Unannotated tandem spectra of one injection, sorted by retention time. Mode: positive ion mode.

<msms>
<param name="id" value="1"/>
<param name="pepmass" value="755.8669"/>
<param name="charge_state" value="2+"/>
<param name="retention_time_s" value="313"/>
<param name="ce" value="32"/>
<mass_to_charge>105.0661 110.0714 129.1023 130.0865 147.1128 157.0973 185.0920 209.0923 216.0979 226.1202 240.0896 241.0817 258.1081 261.1557 295.1404 313.1511 332.1949 442.1850 675.3799 682.8145 683.3140 691.8214 707.3381 746.8669 747.3535 747.8328 755.8691 812.4337</mass_to_charge>
<height>2 8 12 2 2 3 2 2 4 2 1 2 2 4 3 2 4 2 2 2 2 2 2 6 7 2 100 2</height>
</msms>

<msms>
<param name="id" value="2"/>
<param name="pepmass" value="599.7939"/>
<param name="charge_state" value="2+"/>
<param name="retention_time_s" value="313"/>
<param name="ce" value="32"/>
<mass_to_charge>84.0444 84.0809 102.0551 110.0715 129.0672 129.1022 130.0871 136.0752 147.0769 147.1126 195.0792 209.0918 221.1025 225.0955 226.1189 240.0928 261.1589 267.1061 332.1957 506.2019 581.7802 582.2816 590.7886 591.2862 596.6955 596.8970 599.7952 675.3906</mass_to_charge>
<height>12 19 7 31 13 29 4 5 5 5 3 3 5 3 5 7 5 4 4 4 4 6 36 21 3 3 100 3</height>
</msms>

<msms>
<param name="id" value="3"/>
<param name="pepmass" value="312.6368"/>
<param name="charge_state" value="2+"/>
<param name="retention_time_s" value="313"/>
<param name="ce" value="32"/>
<mass_to_charge>70.0654 84.0443 84.0807 86.0965 91.0542 129.1024 149.0234 183.1490 281.0496 282.1137 283.0312 285.0754 290.6234 291.1252 297.0463 298.9831 299.0614</mass_to_charge>
<height>13 3 4 7 19 5 8 6 20 5 11 3 25 8 5 3 100</height>
</msms>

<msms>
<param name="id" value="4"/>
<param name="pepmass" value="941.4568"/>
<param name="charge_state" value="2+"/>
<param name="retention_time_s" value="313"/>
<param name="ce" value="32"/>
<mass_to_charge>235.3357 689.3060 719.3595 763.3848 775.8443 791.3958 820.3919 834.4240 846.8760 859.8853 868.3929 868.8869 869.3835 877.3976 877.8962 919.4291 919.9272 923.4269 923.9146 931.4352 931.9338 932.4297 932.9306 933.4149 941.4428 976.4623 1020.4937 1048.5078</mass_to_charge>
<height>1 1 1 2 1 1 1 2 1 1 2 10 5 15 8 2 1 1 1 1 1 6 5 2 100 1 2 1</height>
</msms>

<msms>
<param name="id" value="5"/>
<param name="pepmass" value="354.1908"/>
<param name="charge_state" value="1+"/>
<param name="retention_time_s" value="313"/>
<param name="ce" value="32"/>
<mass_to_charge>70.0664 84.0810 86.0962 110.0721 129.1030 206.0814 302.8065 318.1688 336.1797 354.1921</mass_to_charge>
<height>14 23 22 19 13 11 16 19 14 100</height>
</msms>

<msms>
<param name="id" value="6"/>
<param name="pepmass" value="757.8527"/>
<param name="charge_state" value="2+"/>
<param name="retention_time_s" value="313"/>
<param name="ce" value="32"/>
<mass_to_charge>105.0660 110.0715 129.1025 130.1059 147.1134 157.0979 181.0614 185.0937 201.1255 209.0935 216.0965 226.1174 240.0968 249.0966 258.1082 261.1549 295.1403 332.1932 683.8121 684.3010 693.3062 708.3300 739.3370 747.8805 748.3646 748.8512 752.6253 757.8549</mass_to_charge>
<height>12 47 48 9 8 8 6 7 8 7 15 9 6 6 8 16 11 10 8 6 7 8 8 17 29 16 6 100</height>
</msms>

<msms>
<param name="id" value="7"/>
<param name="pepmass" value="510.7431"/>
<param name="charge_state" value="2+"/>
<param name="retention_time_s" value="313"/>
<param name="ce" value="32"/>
<mass_to_charge>84.0439 84.0808 86.0966 101.0712 110.0716 120.0811 129.1025 277.1167 317.6335 382.6735 396.6678 397.1703 405.6743 406.1735 424.2097 430.2119 430.7073 439.2127 439.7152 453.2049 453.7111 462.2176 462.7224 495.7366 501.7371 502.2430 506.2525 510.7438</mass_to_charge>
<height>7 12 10 3 21 7 12 3 3 3 7 4 6 3 3 4 3 11 4 7 3 16 4 5 12 6 4 100</height>
</msms>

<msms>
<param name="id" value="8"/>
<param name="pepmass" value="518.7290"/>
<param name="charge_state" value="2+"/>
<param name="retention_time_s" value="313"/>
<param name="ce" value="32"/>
<mass_to_charge>72.0808 84.0447 84.0808 86.0966 101.0711 110.0716 116.0710 129.1026 240.1340 294.0574 304.1034 347.1366 371.2063 372.1840 380.6474 425.1274 452.1951 453.1944 455.1827 461.2047 494.7153 501.2222 503.7143 509.2498 509.7265 510.2236 518.7368 705.3312</mass_to_charge>
<height>11 30 60 33 12 84 27 91 15 9 10 9 11 9 10 9 14 13 13 11 9 15 12 9 42 29 100 9</height>
</msms>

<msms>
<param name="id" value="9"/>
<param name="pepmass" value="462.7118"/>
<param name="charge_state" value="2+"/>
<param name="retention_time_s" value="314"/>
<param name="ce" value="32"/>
<mass_to_charge>69.0703 70.0654 72.0808 84.0445 84.0806 86.0966 88.0396 101.0711 102.0554 110.0715 129.1023 130.0658 136.0765 141.1028 156.1027 183.1137 201.1235 202.1270 229.1200 253.0926 465.2403 465.7341 527.2474 571.2598 579.7685 580.2678 641.7990 677.3659</mass_to_charge>
<height>7 18 21 17 19 56 22 6 6 65 25 6 6 10 16 5 100 6 6 11 15 6 6 10 53 25 6 9</height>
</msms>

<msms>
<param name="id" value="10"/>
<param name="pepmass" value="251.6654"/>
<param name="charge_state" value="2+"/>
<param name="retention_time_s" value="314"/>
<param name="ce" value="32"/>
<mass_to_charge>69.0701 84.0809 86.0965 87.0999 129.1025 222.1236 240.1345 241.1369 251.6644 258.1452 260.1985 371.2284 389.2401</mass_to_charge>
<height>8 16 100 4 63 6 34 4 6 6 6 13 14</height>
</msms>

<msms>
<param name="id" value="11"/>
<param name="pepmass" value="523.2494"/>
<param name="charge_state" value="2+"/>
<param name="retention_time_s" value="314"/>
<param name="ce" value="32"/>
<mass_to_charge>87.0553 88.0394 102.0552 112.0867 120.0657 130.0504 171.0766 183.1489 189.0872 207.0976 216.0977 244.0938 315.1349 355.1476 363.6614 397.6926 406.2060 406.7079 463.7212 505.2418 515.2217 601.2699 612.2388 629.2643 630.2661 811.3987 839.3998 840.3956</mass_to_charge>
<height>18 9 16 10 47 10 18 20 50 67 16 16 17 19 34 14 100 28 17 10 20 13 15 100 21 12 41 13</height>
</msms>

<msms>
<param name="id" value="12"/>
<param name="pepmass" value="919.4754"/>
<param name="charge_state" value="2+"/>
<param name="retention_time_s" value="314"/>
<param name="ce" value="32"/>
<mass_to_charge>129.1022 142.1228 157.0968 187.1440 197.1289 215.1393 216.0986 258.1081 261.1554 295.1406 310.2130 313.1487 332.1946 442.1857 460.2938 675.3801 747.3533 755.8699 756.3600 756.8476 812.4225 812.9015 910.4669 910.9597 911.4570 919.4695 1510.6958 1511.6915</mass_to_charge>
<height>7 2 2 5 7 5 3 2 4 3 3 2 3 2 2 3 3 19 12 3 5 2 4 5 3 100 6 3</height>
</msms>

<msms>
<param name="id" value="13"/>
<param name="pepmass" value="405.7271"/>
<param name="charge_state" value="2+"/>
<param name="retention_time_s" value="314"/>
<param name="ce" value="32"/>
<mass_to_charge>70.0288 84.0808 86.0965 87.0553 88.0395 110.0714 129.1024 130.0867 141.1023 147.1129 156.0766 156.1026 158.0925 183.1127 186.0873 201.1235 202.1267 229.1181 251.1504 266.1617 284.1720 348.2142 397.2458 405.7273 468.2946 565.3099 582.3362 583.3358</mass_to_charge>
<height>4 9 37 6 13 54 8 5 9 8 10 7 5 9 6 100 6 12 6 11 15 7 5 45 8 5 20 5</height>
</msms>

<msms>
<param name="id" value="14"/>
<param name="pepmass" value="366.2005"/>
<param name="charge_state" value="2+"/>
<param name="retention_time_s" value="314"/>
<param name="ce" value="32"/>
<mass_to_charge>70.0287 70.0652 72.0808 84.0443 84.0809 86.0965 87.0555 110.0724 129.1024 131.0816 132.1024 138.0551 155.0827 156.0778 181.0611 186.1238 214.1190 240.1348 242.1142 260.1965 335.1694 348.6817 354.8351 357.1933 357.6895 366.2023 442.2171 490.2870</mass_to_charge>
<height>10 9 26 20 49 55 16 22 100 64 19 11 9 12 10 12 21 20 40 21 13 11 9 10 19 44 9 20</height>
</msms>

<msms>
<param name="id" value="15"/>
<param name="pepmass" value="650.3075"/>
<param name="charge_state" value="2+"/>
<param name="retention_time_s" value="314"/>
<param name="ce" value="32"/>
<mass_to_charge>110.0714 129.1023 130.0653 141.1023 156.1020 175.1190 183.1136 201.1234 202.1268 229.1181 253.0930 276.1670 357.6691 421.7170 422.2197 462.2448 536.2529 577.2664 586.2603 586.7596 590.3416 592.7944 641.3022 641.8000 650.3082 705.3682 710.2738 842.4282</mass_to_charge>
<height>26 4 3 5 6 4 2 42 3 5 9 2 2 7 3 6 5 5 7 3 8 4 7 7 100 5 3 5</height>
</msms>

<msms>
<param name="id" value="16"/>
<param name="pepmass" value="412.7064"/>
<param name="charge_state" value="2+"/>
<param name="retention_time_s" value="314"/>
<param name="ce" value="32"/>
<mass_to_charge>70.0652 84.0442 84.0808 86.0963 110.0713 120.0809 129.1028 130.0862 147.1129 166.0619 186.0895 195.0888 207.1241 231.1134 235.1219 258.1443 266.1375 274.6506 283.6557 284.1568 301.1402 332.1935 404.1980 412.7061 465.2249 469.2572 493.2216 566.2961</mass_to_charge>
<height>47 10 31 5 26 37 28 11 15 6 10 8 14 29 24 6 5 8 36 5 7 20 6 100 7 12 8 5</height>
</msms>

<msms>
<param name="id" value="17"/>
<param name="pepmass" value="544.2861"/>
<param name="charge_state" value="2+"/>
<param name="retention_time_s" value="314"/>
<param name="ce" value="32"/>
<mass_to_charge>84.0449 84.0808 86.0967 102.0546 110.0724 110.0965 129.1024 130.0499 147.0764 155.1179 185.1650 186.1239 201.1243 217.0816 234.1093 266.1495 267.1347 284.1612 379.2303 397.2469 419.2204 513.2878 513.7856 522.2909 522.7909 548.2648 647.3298 760.4244</mass_to_charge>
<height>12 30 14 6 18 12 64 12 15 48 7 18 6 6 15 13 15 22 9 14 7 21 10 100 46 10 12 10</height>
</msms>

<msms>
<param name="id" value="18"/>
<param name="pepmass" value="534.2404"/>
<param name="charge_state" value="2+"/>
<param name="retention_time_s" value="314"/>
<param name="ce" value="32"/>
<mass_to_charge>84.0444 84.0809 86.0968 87.0554 88.0392 102.0546 110.0717 129.1019 183.1495 216.0979 229.0795 266.0745 381.1011 408.6890 412.6977 417.1940 474.7148 475.2068 483.7160 484.2183 503.2434 515.2196 525.2366 525.7335 526.2418 534.2407 634.2127 687.3727</mass_to_charge>
<height>2 2 2 2 2 1 5 2 2 2 1 2 4 1 2 2 2 2 12 5 3 1 3 5 2 100 2 2</height>
</msms>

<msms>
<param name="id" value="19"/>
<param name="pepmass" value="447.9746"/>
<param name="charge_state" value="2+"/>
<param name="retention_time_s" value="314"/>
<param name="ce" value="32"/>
<mass_to_charge>69.0702 70.0291 70.0655 84.0446 84.0807 86.0964 88.0396 110.0715 112.0873 114.0919 129.1021 130.0658 141.1031 159.0927 201.1241 330.1167 401.4893 404.4969 407.4993 408.8449 422.7187 426.5116 430.5108 430.8438 441.1851 441.5205 441.8533 591.3529</mass_to_charge>
<height>17 16 29 22 72 77 67 100 14 21 33 97 23 16 73 11 13 12 17 12 12 11 14 12 71 31 21 10</height>
</msms>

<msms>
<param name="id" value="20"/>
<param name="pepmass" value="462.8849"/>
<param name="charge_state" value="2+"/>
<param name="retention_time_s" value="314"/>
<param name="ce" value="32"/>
<mass_to_charge>69.0699 70.0652 84.0807 86.0964 87.0553 88.0394 110.0714 129.1023 130.0660 141.1023 156.1020 159.0918 183.1133 201.1234 202.1257 229.1182 235.0823 253.0930 462.8845 465.2367 465.7332 522.7454 570.7674 571.2581 579.7687 580.2670 677.3720 792.3980</mass_to_charge>
<height>5 5 8 36 4 21 50 10 5 11 15 5 6 100 7 6 4 10 8 11 5 5 3 7 36 18 4 3</height>
</msms>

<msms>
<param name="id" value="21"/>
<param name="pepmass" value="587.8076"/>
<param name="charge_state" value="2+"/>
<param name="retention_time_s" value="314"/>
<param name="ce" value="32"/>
<mass_to_charge>84.0445 84.0809 86.0964 101.0707 110.0712 120.0807 122.7774 127.0842 129.0677 129.1019 130.0496 130.1081 132.1015 136.0761 145.8349 147.0764 157.0966 185.0908 201.1238 229.1216 319.1433 697.0051 697.3187 740.0388 740.3229 740.8083</mass_to_charge>
<height>46 44 45 20 100 13 9 9 13 82 14 11 10 20 8 14 12 10 65 12 14 12 10 12 17 14</height>
</msms>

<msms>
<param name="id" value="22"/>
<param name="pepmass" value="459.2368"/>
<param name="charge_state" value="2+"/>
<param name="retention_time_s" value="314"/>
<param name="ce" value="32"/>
<mass_to_charge>69.0699 70.0652 72.0809 84.0444 84.0808 86.0965 101.0709 102.0551 110.0714 129.0671 129.1023 130.0663 136.0749 142.1239 147.1131 157.0985 185.0927 187.1439 197.1298 215.1384 226.1193 498.2404 498.5705 504.2465 541.9439 599.7896 707.3348 755.8633</mass_to_charge>
<height>10 47 16 30 28 100 15 10 32 6 31 6 10 10 6 6 6 39 9 15 6 14 6 68 7 7 11 15</height>
</msms>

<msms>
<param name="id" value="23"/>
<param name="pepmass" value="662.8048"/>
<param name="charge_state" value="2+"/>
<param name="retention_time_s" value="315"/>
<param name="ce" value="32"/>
<mass_to_charge>101.0712 102.0548 110.0716 129.1024 130.0498 136.0759 147.0766 148.0773 173.1300 193.0971 195.0827 217.0813 221.0923 234.1086 239.1512 240.1351 350.1361 355.1620 576.2946 598.2507 640.2791 653.3053 653.7731 654.2962 658.7422 658.9385 975.4998 1091.4949</mass_to_charge>
<height>20 16 66 92 37 100 57 10 10 11 16 12 27 53 11 20 10 10 13 14 10 13 12 9 9 12 11 17</height>
</msms>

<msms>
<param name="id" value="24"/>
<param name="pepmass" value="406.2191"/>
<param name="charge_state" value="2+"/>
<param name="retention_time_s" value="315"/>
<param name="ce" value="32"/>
<mass_to_charge>84.0806 86.0965 87.0553 88.0394 110.0714 129.1025 130.0860 138.0914 141.1031 147.1132 156.0764 156.1026 158.0920 183.1127 186.0872 201.1236 202.1267 229.1182 251.1485 266.1625 284.1719 322.1848 348.2129 397.2508 468.2917 565.3123 582.3361 583.3413</mass_to_charge>
<height>6 35 6 14 51 6 5 4 8 8 8 8 4 8 5 100 12 14 5 10 15 3 7 5 7 5 23 8</height>
</msms>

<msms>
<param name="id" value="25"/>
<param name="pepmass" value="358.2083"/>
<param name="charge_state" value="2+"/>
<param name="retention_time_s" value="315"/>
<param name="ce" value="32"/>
<mass_to_charge>70.0655 72.0809 87.0554 88.0395 110.0713 116.0712 127.0870 141.1020 142.0988 152.0716 158.0928 169.0978 175.1194 183.1132 186.1238 187.1264 201.1234 214.1183 229.1192 251.1409 257.1623 274.1877 341.1818 385.2228 403.2297 502.2982 503.2986 611.3500</mass_to_charge>
<height>9 65 13 18 12 7 18 21 7 7 13 20 31 6 100 6 11 18 8 8 8 41 14 8 26 61 11 8</height>
</msms>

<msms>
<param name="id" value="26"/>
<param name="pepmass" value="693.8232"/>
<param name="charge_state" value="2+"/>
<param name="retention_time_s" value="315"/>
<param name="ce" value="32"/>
<mass_to_charge>110.0716 129.1024 141.1029 156.1027 201.1237 229.1186 253.0928 319.1388 465.2394 579.7705 581.2752 581.6052 636.3131 641.2988 641.8057 677.3731 680.0818 684.8268 685.3148 688.8320 689.0865 689.3368 693.8264 792.4045 871.4254 871.9118 872.3943 929.4541</mass_to_charge>
<height>37 22 4 4 32 4 8 4 8 4 5 4 4 6 4 8 5 7 6 5 6 4 100 6 6 5 3 4</height>
</msms>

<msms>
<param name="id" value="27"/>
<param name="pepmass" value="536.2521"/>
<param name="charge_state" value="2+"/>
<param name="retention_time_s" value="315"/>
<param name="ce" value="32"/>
<mass_to_charge>84.0446 84.0809 86.0966 87.0556 88.0393 110.0715 129.1025 130.0659 175.1192 185.1650 225.0962 235.0821 253.0935 349.1234 357.6705 421.7173 422.2181 462.2435 463.6927 472.2054 479.2365 527.2487 527.7418 528.2399 536.2527 577.2744 590.3420 705.3648</mass_to_charge>
<height>9 10 12 4 4 60 11 4 6 5 4 5 11 5 6 25 9 8 4 9 4 11 17 7 100 6 11 11</height>
</msms>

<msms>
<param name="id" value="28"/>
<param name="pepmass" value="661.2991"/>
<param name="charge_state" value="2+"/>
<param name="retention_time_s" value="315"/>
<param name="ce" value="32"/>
<mass_to_charge>110.0715 129.1023 175.1193 201.1238 293.1570 365.1418 408.1838 462.2498 480.1688 539.7383 586.6030 586.9353 588.2427 588.7469 590.3391 597.2520 597.7505 603.7843 604.2781 652.2975 652.7957 656.5709 661.2996 714.3245 732.2502 842.4308 879.4017 879.9059</mass_to_charge>
<height>11 7 3 6 2 3 3 3 9 6 3 3 4 3 3 21 9 5 3 6 5 2 100 3 4 4 4 4</height>
</msms>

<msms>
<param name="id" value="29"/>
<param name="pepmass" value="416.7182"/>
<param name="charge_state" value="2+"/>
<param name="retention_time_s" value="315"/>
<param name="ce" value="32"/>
<mass_to_charge>70.0652 84.0809 86.0963 87.0556 88.0393 110.0713 112.1123 129.1023 130.0859 147.1128 156.0763 158.0926 183.1481 201.1246 209.1299 227.1401 228.1371 229.1193 284.1750 376.2222 399.6995 404.9739 407.7116 408.2061 416.7184 441.4729 455.2551 686.3126</mass_to_charge>
<height>11 48 32 7 11 100 16 45 12 12 35 9 6 22 6 31 7 6 6 7 6 10 21 13 73 6 8 9</height>
</msms>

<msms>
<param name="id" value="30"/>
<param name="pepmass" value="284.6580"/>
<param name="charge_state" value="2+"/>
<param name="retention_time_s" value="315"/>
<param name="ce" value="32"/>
<mass_to_charge>84.0814 86.0964 110.0715 129.1028 130.0868 138.0664 142.1236 147.1132 152.0320 152.0560 153.0353 154.0833 155.0878 156.0769 170.0428 171.0462 200.6136 239.1100 248.1056 266.1172 266.1740 267.1045 268.9798 302.7579 302.8272 455.2268</mass_to_charge>
<height>5 37 100 15 6 3 7 8 35 4 25 23 32 50 5 4 3 6 4 20 24 6 4 4 4 11</height>
</msms>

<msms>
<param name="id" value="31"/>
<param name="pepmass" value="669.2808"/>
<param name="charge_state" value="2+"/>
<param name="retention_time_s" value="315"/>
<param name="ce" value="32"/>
<mass_to_charge>101.0708 110.0716 120.0811 129.1023 136.0750 185.1655 240.1332 319.1367 418.6781 605.2334 638.2618 638.7711 647.2703 647.7714 650.5468 654.7963 655.0384 655.2983 659.0526 659.3052 660.2853 660.7859 664.3061 665.3035 669.2888 884.7358 885.4110 893.3831</mass_to_charge>
<height>4 24 5 27 4 4 5 4 6 6 6 6 18 10 4 4 4 5 4 5 12 9 4 4 100 4 4 4</height>
</msms>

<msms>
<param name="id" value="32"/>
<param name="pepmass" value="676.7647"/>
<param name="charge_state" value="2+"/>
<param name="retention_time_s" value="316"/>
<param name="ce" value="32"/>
<mass_to_charge>110.0716 129.1023 130.0662 170.0595 201.1247 397.0776 426.6616 427.1609 448.6754 529.2889 546.3081 590.3316 621.1725 632.7449 645.7505 646.2527 646.7483 649.1702 654.7508 655.2527 655.7574 661.3254 665.2935 665.5501 667.7609 668.2674 668.7746 705.3692</mass_to_charge>
<height>54 63 37 19 19 18 15 14 18 22 20 17 17 24 33 46 31 30 68 100 31 18 20 15 16 45 26 19</height>
</msms>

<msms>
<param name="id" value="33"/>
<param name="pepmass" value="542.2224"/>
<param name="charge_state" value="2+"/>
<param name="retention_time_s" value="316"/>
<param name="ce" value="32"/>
<mass_to_charge>84.0446 84.0809 86.0965 88.0394 101.0710 102.0553 110.0715 129.1024 130.0496 141.1026 147.0767 183.1130 201.1239 202.1266 229.1170 241.0819 266.1619 344.1466 533.2364 630.3409 633.9933 634.3406 634.6575 636.0198 640.3400 667.0145 673.0501 673.3621</mass_to_charge>
<height>70 32 42 7 17 9 100 39 38 7 28 8 78 10 16 10 7 8 9 8 7 10 8 12 7 8 11 11</height>
</msms>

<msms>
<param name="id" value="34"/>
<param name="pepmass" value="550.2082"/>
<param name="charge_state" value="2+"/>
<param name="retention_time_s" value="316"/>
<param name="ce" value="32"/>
<mass_to_charge>84.0444 84.0809 86.0965 101.0712 102.0548 110.0714 111.0741 120.0813 129.0661 129.1022 130.0508 136.0766 139.0867 145.0611 156.0772 166.0600 185.1647 235.1202 240.1346 319.1445 478.2366 503.6991 526.2278 528.2042 541.2274 543.5898 708.3446 751.8682</mass_to_charge>
<height>30 32 36 13 9 100 7 19 6 41 6 16 5 7 8 6 5 7 6 5 6 5 7 7 8 6 5 6</height>
</msms>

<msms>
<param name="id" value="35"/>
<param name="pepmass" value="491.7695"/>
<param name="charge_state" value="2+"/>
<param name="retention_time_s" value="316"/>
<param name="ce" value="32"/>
<mass_to_charge>70.0653 84.0446 84.0808 86.0965 116.0707 117.0741 129.1022 186.0874 195.1138 222.1244 229.1551 240.1349 411.7288 416.7217 420.2404 420.7388 425.7283 434.2382 434.7395 491.7704 628.3473 754.3827 867.4672 868.4737</mass_to_charge>
<height>19 4 19 15 100 4 40 4 4 5 6 12 4 3 14 6 6 12 4 45 4 7 20 7</height>
</msms>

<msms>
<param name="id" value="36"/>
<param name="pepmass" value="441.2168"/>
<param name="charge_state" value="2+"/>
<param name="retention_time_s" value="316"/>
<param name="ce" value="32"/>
<mass_to_charge>70.0654 72.0809 84.0444 84.0807 86.0966 101.0712 110.0717 120.0807 120.3979 129.1027 136.0751 141.1031 153.1024 156.0772 165.0589 171.1136 201.1241 202.0822 222.1238 240.1345 279.1467 423.1955 441.2129</mass_to_charge>
<height>48 31 33 83 33 10 81 33 8 75 29 11 16 15 8 11 20 11 14 14 13 40 100</height>
</msms>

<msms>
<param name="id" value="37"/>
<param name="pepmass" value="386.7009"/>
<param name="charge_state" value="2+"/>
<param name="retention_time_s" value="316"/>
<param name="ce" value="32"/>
<mass_to_charge>70.0651 84.0448 86.0966 102.0551 110.0576 112.0875 128.0706 166.1141 175.1193 222.6563 230.6341 286.6443 287.1770 287.6776 299.1599 308.1642 308.6657 343.1853 356.1942 364.7064 364.8126 365.2084</mass_to_charge>
<height>7 7 8 5 6 6 9 6 6 10 9 5 14 4 4 43 10 6 5 100 3 28</height>
</msms>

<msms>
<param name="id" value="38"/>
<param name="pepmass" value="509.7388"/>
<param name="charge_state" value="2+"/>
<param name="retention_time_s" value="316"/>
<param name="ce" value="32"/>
<mass_to_charge>72.0808 84.0444 84.0809 101.0709 102.0550 110.0718 118.0861 129.1024 130.0501 226.1184 233.1120 239.1506 240.1344 241.0823 244.1284 259.0921 337.1462 355.1614 361.2070 383.1550 445.2170 471.2573 472.2409 489.2671 501.2226 509.7390 754.3379 760.3846</mass_to_charge>
<height>89 87 34 19 100 15 21 96 50 16 19 26 35 15 14 59 18 57 35 14 26 13 15 17 13 83 20 36</height>
</msms>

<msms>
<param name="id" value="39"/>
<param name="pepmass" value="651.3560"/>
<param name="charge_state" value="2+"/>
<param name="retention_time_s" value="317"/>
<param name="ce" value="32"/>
<mass_to_charge>110.0713 129.1021 131.0823 141.1018 147.0762 156.0773 156.1026 201.1237 202.1256 229.1185 253.0945 422.2191 462.2441 463.2435 536.7579 577.2704 577.7555 578.2767 586.7625 590.3376 591.3472 593.2977 641.8131 642.3066 642.8144 705.3732 706.3732 843.4329</mass_to_charge>
<height>68 35 8 12 8 12 13 100 19 13 20 13 12 9 12 9 10 9 24 18 15 14 34 30 12 8 13 14</height>
</msms>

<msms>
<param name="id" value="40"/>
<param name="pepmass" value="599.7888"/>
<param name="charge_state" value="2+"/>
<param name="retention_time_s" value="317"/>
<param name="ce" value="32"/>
<mass_to_charge>84.0809 110.0715 120.0811 129.1023 136.0759 156.0770 166.0611 187.1090 195.0864 217.1398 235.1192 305.1364 319.1407 364.1775 373.1967 382.1862 387.1942 387.6931 396.1989 477.7313 478.2326 509.2551 526.2584 590.7865 591.2852 599.7927 636.3231 817.3992</mass_to_charge>
<height>8 100 17 14 5 7 5 5 12 5 10 6 15 8 9 5 19 7 9 85 34 7 10 12 9 95 9 10</height>
</msms>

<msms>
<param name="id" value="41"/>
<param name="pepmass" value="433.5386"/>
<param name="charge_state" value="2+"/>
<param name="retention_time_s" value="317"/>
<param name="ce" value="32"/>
<mass_to_charge>67.6333 86.0967 88.0397 110.0717 156.1017 201.1239 253.0928 421.7195 527.2433 536.2509 536.7686 616.0887</mass_to_charge>
<height>11 34 20 50 13 100 14 25 14 64 14 13</height>
</msms>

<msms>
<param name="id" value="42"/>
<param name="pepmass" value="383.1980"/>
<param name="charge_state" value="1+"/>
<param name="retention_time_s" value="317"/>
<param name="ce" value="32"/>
<mass_to_charge>84.0447 84.0808 110.0716 129.1036 222.1188 240.9997 302.7827</mass_to_charge>
<height>91 83 100 46 44 41 63</height>
</msms>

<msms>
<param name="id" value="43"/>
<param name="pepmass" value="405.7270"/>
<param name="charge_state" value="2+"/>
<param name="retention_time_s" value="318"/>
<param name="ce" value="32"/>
<mass_to_charge>61.1383 62.6624 72.1924 86.0969 86.3264 87.0554 88.0403 110.0715 129.1028 141.1030 201.1239 211.0888 214.2168 229.1005 251.1529 266.1649 302.7511 302.8269 331.7279 339.3167 405.7299 493.1806 582.3386</mass_to_charge>
<height>10 8 8 38 8 12 10 67 15 11 100 18 8 28 8 13 9 12 10 10 53 10 20</height>
</msms>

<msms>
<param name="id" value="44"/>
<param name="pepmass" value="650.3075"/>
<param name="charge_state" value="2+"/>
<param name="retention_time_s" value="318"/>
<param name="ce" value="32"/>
<mass_to_charge>101.0710 105.0660 110.0716 129.1025 130.0502 136.0750 147.0764 181.0611 185.1649 195.0858 201.1239 216.0976 223.1087 253.0943 310.1417 462.2394 586.2590 631.9512 632.2753 641.2987 641.8068 643.9473 650.3054 866.3818 866.8909 867.3903 900.8995 901.3859</mass_to_charge>
<height>10 26 48 20 19 15 27 8 9 8 22 13 6 5 5 5 6 6 7 6 7 5 100 17 10 5 6 5</height>
</msms>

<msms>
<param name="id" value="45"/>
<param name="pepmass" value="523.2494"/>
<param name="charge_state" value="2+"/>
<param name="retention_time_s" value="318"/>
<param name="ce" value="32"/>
<mass_to_charge>84.0445 84.0809 86.0964 101.0712 110.0714 120.0809 129.0659 129.1022 136.0761 157.0971 166.0611 185.0925 186.0878 207.1244 235.1191 240.1345 319.1394 420.2397 420.7440 434.2329 477.7280 478.2329 526.2591 526.7562 581.2744 581.6040 599.7998 600.2959</mass_to_charge>
<height>44 61 37 25 99 70 11 100 13 16 14 14 19 11 25 23 20 21 13 12 24 13 38 20 19 17 14 12</height>
</msms>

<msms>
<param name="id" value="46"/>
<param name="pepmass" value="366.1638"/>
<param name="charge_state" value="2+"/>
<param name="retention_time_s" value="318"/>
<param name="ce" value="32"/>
<mass_to_charge>70.0652 72.0808 82.0657 84.0444 102.0549 110.0713 112.0881 127.0882 130.0496 138.0567 148.0601 154.0504 156.0772 186.1258 207.1120 225.1275 235.1077 241.1322 253.1177 286.1517 302.7764 321.1674 335.1699 354.8276 392.6880 415.1952 433.2055 542.2449</mass_to_charge>
<height>38 100 17 97 50 47 29 16 25 24 25 84 32 24 20 15 42 19 16 18 21 14 42 16 18 20 91 23</height>
</msms>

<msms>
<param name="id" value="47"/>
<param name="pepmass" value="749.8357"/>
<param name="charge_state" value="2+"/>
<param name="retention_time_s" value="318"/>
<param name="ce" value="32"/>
<mass_to_charge>106.0495 110.0717 119.0501 129.1027 136.0759 175.0722 187.0715 193.0805 216.0988 221.0926 239.1499 240.1364 303.1285 337.1486 350.1360 355.1562 465.1620 621.2500 653.7958 697.3218 740.8401 741.3368 745.6035 745.8607 746.1169 749.8423 878.4075 1091.5018</mass_to_charge>
<height>12 15 9 29 100 8 12 19 27 27 8 11 14 9 10 9 9 8 13 13 18 13 10 16 11 69 11 21</height>
</msms>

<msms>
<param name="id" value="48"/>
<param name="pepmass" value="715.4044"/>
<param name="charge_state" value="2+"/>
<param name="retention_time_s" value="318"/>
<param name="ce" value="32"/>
<mass_to_charge>102.0551 110.0717 129.1024 130.0501 140.0704 147.0764 184.1084 186.1238 212.1026 216.0978 240.1349 260.1600 341.1454 564.3126 565.3057 583.3061 585.3389 633.3647 642.3739 660.3743 699.3953 701.3494 706.4089 706.8941 707.3789 715.4061 731.4055 830.4764</mass_to_charge>
<height>3 7 37 6 5 11 5 7 5 7 8 5 3 4 4 5 4 4 5 4 3 5 22 38 15 100 7 4</height>
</msms>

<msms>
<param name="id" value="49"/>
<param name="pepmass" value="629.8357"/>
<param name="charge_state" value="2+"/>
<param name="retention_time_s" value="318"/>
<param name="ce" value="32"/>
<mass_to_charge>101.0708 105.0663 110.0721 110.0967 129.1023 130.0500 147.0764 173.1288 183.1138 186.1242 201.1245 216.0975 234.1076 571.6268 571.9594 572.2851 598.8355 599.3317 599.8303 607.8415 608.3391 717.6425 717.9752 729.6482 729.9810 856.9177 857.4354 857.9233</mass_to_charge>
<height>14 14 32 19 80 20 28 11 12 13 12 15 13 13 20 16 13 25 12 100 50 17 11 23 14 16 21 15</height>
</msms>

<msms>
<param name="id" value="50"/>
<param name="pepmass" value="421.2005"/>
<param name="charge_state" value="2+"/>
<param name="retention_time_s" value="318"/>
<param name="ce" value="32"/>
<mass_to_charge>60.0450 72.0807 84.0445 84.0810 86.0966 88.0391 101.0710 102.0553 105.0665 110.0716 123.0445 129.0671 129.1023 130.1055 136.0758 147.0442 156.0774 165.0549 167.0830 182.0814 195.0777 213.0878 216.1018 241.0826 247.1099 293.1131 399.2372 412.2257</mass_to_charge>
<height>4 8 26 14 21 7 3 4 4 18 4 6 29 3 63 3 7 40 6 100 9 9 5 15 5 4 4 4</height>
</msms>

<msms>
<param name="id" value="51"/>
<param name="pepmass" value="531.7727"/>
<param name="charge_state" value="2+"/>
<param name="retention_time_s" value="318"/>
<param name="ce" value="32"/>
<mass_to_charge>83.0607 84.0443 84.0807 86.0966 101.0712 110.0714 111.0744 120.0807 129.0672 129.1023 136.0759 156.0773 182.0830 186.0892 201.1240 222.1216 235.1196 240.1337 319.1400 477.7338 515.2473 518.0360 523.6508 523.8438 524.0355 524.2407 526.2612 531.7704</mass_to_charge>
<height>8 30 62 37 16 100 9 28 8 82 21 17 8 10 18 10 9 14 8 7 7 9 8 11 8 7 11 10</height>
</msms>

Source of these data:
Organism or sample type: Homo sapiens
Mass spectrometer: Thermo Q Exactive HF-X Orbitrap
Material: seminal plasma
Clinical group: normal semen quality
Birth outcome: Not-live birth
Sample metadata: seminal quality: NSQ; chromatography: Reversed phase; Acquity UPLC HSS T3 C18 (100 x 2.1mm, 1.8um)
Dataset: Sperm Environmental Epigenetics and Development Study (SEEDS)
